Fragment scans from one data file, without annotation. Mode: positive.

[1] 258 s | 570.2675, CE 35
173.128; 99
201.123; 77
503.562; 61
503.896; 49
539.253; 51
545.256; 88
545.591; 66
558.260; 94
558.592; 100
558.925; 55

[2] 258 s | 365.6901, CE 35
143.118; 2
187.144; 100
188.148; 9
215.139; 67
216.143; 7
278.033; 3
306.028; 9
330.166; 27
331.169; 4
356.685; 4

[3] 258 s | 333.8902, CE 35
154.086; 22
172.097; 32
271.185; 49
285.866; 80
311.856; 23
315.174; 58
321.883; 26
322.216; 22
327.887; 100
328.221; 27

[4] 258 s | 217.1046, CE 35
126.091; 14
136.076; 20
153.035; 14
158.117; 12
159.065; 40
172.097; 100
198.076; 51
198.112; 35
200.128; 12
207.018; 22

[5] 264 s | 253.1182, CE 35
84.080; 2
104.107; 4
148.112; 100
149.115; 6
162.055; 4
165.138; 35
192.102; 36
235.206; 3

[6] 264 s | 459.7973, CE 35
154.086; 19
172.097; 26
263.160; 22
290.207; 11
342.202; 100
343.206; 15
374.252; 35
374.754; 12
433.266; 49
450.792; 12

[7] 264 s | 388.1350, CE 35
152.070; 100
212.008; 6
302.058; 7
328.102; 84
329.105; 7
342.053; 18
343.059; 6
344.069; 40
370.048; 21
371.227; 10

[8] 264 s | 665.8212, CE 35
245.077; 31
587.043; 24
604.551; 92
604.803; 100
605.053; 71
629.001; 28
629.336; 29
632.561; 28
632.810; 23
656.814; 30

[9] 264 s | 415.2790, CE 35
154.086; 15
215.139; 19
245.150; 20
321.220; 16
384.753; 32
385.246; 24
397.268; 10
406.274; 100
406.771; 47
407.269; 12

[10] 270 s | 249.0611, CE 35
117.987; 80
193.122; 35
202.069; 38
202.127; 31
220.095; 38
221.092; 43
221.107; 41
231.077; 100
232.060; 90
249.061; 40

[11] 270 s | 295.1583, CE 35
120.081; 31
130.065; 7
166.086; 41
223.107; 6
254.161; 100
255.165; 10
272.155; 21
277.216; 10
277.966; 19
286.153; 16

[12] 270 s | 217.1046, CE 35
102.055; 8
126.091; 8
145.076; 7
171.055; 8
173.071; 7
181.061; 100
198.112; 20
199.071; 62
200.055; 9
200.128; 14
